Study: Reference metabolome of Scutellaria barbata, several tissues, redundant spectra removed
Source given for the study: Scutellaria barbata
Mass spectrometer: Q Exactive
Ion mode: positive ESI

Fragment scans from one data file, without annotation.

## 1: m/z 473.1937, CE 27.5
57.023 [2] / 81.071 [3] / 95.086 [3] / 119.086 [2] / 286.222 [2] / 301.124 [2] / 413.301 [4] / 473.193 [100]

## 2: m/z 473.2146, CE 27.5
413.193 [4] / 473.214 [100]

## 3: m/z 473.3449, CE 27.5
473.345 [100]

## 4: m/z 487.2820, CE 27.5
215.912 [3] / 414.705 [4] / 487.282 [100]

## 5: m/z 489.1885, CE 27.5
55.063 [1] / 259.028 [1] / 305.922 [1] / 489.188 [100]

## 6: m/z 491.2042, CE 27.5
55.055 [2] / 67.055 [3] / 79.055 [3] / 83.086 [1] / 91.055 [2] / 95.050 [2] / 97.102 [2] / 105.070 [2] / 107.050 [2] / 109.065 [2] / 124.039 [1] / 127.016 [2] / 186.052 [2] / 219.139 [2] / 255.100 [2] / 259.057 [2] / 459.273 [2] / 491.211 [100]

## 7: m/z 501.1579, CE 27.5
70.066 [1] / 72.082 [1] / 84.081 [1] / 86.097 [2] / 129.102 [1] / 145.076 [2] / 501.157 [100]

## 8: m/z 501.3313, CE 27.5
56.007 [1] / 65.902 [1] / 67.055 [1] / 69.071 [1] / 71.086 [1] / 81.071 [1] / 87.045 [1] / 89.060 [2] / 91.055 [1] / 95.086 [1] / 121.065 [1] / 125.096 [1] / 133.086 [1] / 145.102 [1] / 153.117 [1] / 291.232 [1] / 359.208 [1] / 501.331 [100]

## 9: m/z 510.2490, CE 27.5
94.066 [4] / 138.055 [100] / 510.249 [12]

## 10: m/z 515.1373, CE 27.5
70.066 [1] / 84.081 [1] / 515.137 [100]

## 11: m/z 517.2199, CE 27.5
55.055 [2] / 61.026 [1] / 67.055 [2] / 74.106 [1] / 81.071 [1] / 83.050 [1] / 91.055 [3] / 95.086 [2] / 105.070 [1] / 107.086 [2] / 117.070 [1] / 119.086 [1] / 124.040 [4] / 133.101 [2] / 230.108 [1] / 429.167 [4] / 517.217 [100]

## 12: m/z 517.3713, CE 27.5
69.328 [1] / 517.371 [100]

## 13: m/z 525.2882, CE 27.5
69.186 [2] / 165.055 [1] / 525.288 [100]

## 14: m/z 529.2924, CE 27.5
81.070 [2] / 89.060 [2] / 105.070 [4] / 290.697 [2] / 293.361 [2] / 529.292 [100]

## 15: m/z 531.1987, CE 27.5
105.034 [1] / 344.427 [1] / 531.198 [100]

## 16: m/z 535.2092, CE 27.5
59.050 [1] / 73.048 [1] / 79.055 [1] / 81.070 [1] / 91.058 [1] / 95.086 [1] / 105.070 [1] / 117.019 [1] / 121.065 [1] / 139.015 [1] / 147.081 [1] / 167.056 [1] / 287.054 [1] / 299.061 [2] / 535.209 [100]

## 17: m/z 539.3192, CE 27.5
103.055 [1] / 105.070 [1] / 131.049 [1] / 185.043 [1] / 539.319 [100]

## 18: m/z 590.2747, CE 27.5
94.066 [4] / 138.055 [100] / 590.274 [11]

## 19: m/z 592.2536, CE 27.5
80.050 [4] / 124.039 [100]

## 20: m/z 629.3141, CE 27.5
70.066 [2] / 84.045 [1] / 84.082 [1] / 85.029 [1] / 86.097 [1] / 121.029 [2] / 147.044 [1] / 177.056 [1] / 216.845 [1] / 357.066 [1] / 629.314 [100]

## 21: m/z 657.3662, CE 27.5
69.938 [1] / 69.941 [1] / 70.066 [1] / 81.034 [1] / 84.081 [1] / 85.029 [1] / 91.055 [1] / 97.029 [1] / 109.028 [1] / 121.029 [1] / 127.039 [1] / 147.044 [1] / 157.042 [1] / 167.070 [2] / 168.074 [1] / 383.150 [1] / 405.062 [1] / 657.366 [100]

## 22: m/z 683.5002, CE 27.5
88.105 [8] / 150.933 [8] / 272.166 [9] / 423.246 [9] / 683.500 [100]

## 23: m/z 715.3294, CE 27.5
81.071 [1] / 87.045 [1] / 89.060 [1] / 95.086 [1] / 98.976 [1] / 105.070 [1] / 124.040 [1] / 124.842 [1] / 211.900 [1] / 250.230 [1] / 321.051 [1] / 350.775 [1] / 389.272 [1] / 553.281 [1] / 715.329 [100]

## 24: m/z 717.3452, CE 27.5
70.331 [1] / 161.070 [1] / 717.345 [100]

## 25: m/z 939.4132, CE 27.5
489.188 [100] / 490.190 [5]

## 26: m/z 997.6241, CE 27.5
86.097 [26] / 125.000 [18] / 184.073 [100] / 520.340 [19]
